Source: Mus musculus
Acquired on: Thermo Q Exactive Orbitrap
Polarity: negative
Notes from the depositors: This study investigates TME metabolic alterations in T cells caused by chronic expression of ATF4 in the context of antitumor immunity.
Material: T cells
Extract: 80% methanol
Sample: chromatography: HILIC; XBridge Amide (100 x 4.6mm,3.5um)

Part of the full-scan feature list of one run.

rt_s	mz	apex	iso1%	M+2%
529	304.0707	3.3e5	13	-
529	192.0335	1.6e5	-	-
529	197.9399	1.3e5	-	-
529	181.9660	1.3e5	-	-
529	133.0141	7.7e4	-	-
529	116.0677	7.4e4	-	-
529	159.0298	7.3e4	-	-
529	241.0117	5.5e4	-	-
529	183.9630	4.1e4	-	-
529	189.0769	4.1e4	-	-
529	174.0771	3.1e4	-	-
529	203.0926	2.7e4	-	-
529	137.0437	2.4e4	-	-
529	125.0437	2.2e4	-	-
529	260.1616	2.1e4	-	-
531	165.0404	3.0e5	-	-
531	241.0927	1.2e5	-	-
531	369.1213	5.4e4	-	-
531	156.9970	3.9e4	-	-
531	315.0934	3.9e4	-	-
531	128.0190	3.6e4	-	-
531	303.9872	3.1e4	-	-
531	244.0672	2.5e4	-	-
531	164.0644	2.5e4	-	-
531	197.0220	2.3e4	-	-
531	143.1077	2.1e4	-	-
532	89.0020	1.7e5	-	-
532	181.0289	5.2e4	-	-
532	187.9887	3.3e4	-	-
532	60.0199	2.9e4	-	-
532	114.0419	2.9e4	-	-
532	144.0415	2.6e4	-	-
534	212.0330	2.4e5	-	-
534	196.0590	2.2e5	-	-
534	165.0192	2.0e5	-	-
534	167.0210	1.8e5	-	-
534	211.0012	1.4e5	-	-
534	269.0876	7.4e4	-	-
534	130.0696	5.3e4	-	-
534	125.0243	4.6e4	-	-
534	94.9251	3.5e4	-	-
534	237.0614	3.5e4	-	-
534	115.0531	3.0e4	-	-
534	129.2095	2.9e4	-	-
534	141.1925	2.8e4	-	-
534	190.1085	2.1e4	-	-
536	85.0298	1.8e5	-	-
536	159.0662	1.7e5	-	-
536	294.1192	1.1e5	-	-
536	89.0336	1.0e5	-	-
536	114.0519	9.1e4	-	-
536	242.0515	5.0e4	-	-
536	115.9401	4.2e4	-	-
536	114.0885	3.9e4	-	-
536	222.0618	3.5e4	-	-
536	210.0437	3.3e4	-	-
536	207.0888	3.3e4	-	-
536	172.0148	3.0e4	-	-
536	114.0698	2.9e4	-	-
536	187.0611	2.7e4	-	-
536	173.0045	2.4e4	-	-
536	271.2276	2.2e4	-	-
536	145.0408	2.1e4	-	-
537	337.0542	6.1e4	-	-
537	130.1038	5.8e4	-	-
537	185.0567	3.5e4	-	-
537	197.0563	2.1e4	-	-
539	113.0244	2.6e5	-	-
539	143.0348	2.5e5	-	-
539	116.0758	8.8e4	-	-
539	155.0462	6.6e4	-	-
539	149.0454	6.1e4	-	-
539	127.8847	4.3e4	-	-
539	321.0802	2.8e4	-	-
539	123.9021	2.6e4	-	-
541	205.0723	5.0e4	-	-
541	119.0392	4.0e4	-	-
541	218.0670	2.9e4	-	-
541	303.0832	2.6e4	-	-
541	169.9917	2.3e4	-	-
543	89.0472	1.9e5	-	-
543	130.1269	1.0e5	-	-
543	89.0153	9.1e4	-	-
543	116.1055	3.7e4	-	-
543	233.1544	3.1e4	-	-
543	157.0981	3.0e4	-	-
543	367.1054	2.7e4	-	-
543	137.0437	2.2e4	-	-
544	130.0824	2.4e5	-	-
544	145.0082	7.7e4	-	-
544	116.0673	6.6e4	-	-
544	254.9675	4.2e4	-	-
544	112.0516	2.5e4	-	-
544	159.9923	2.4e4	-	-
544	220.0282	2.1e4	-	-
544	224.0676	2.1e4	-	-
546	175.0247	3.5e5	-	-
546	128.0307	1.3e5	-	-
546	166.9961	9.7e4	-	-
546	182.9700	8.3e4	-	-
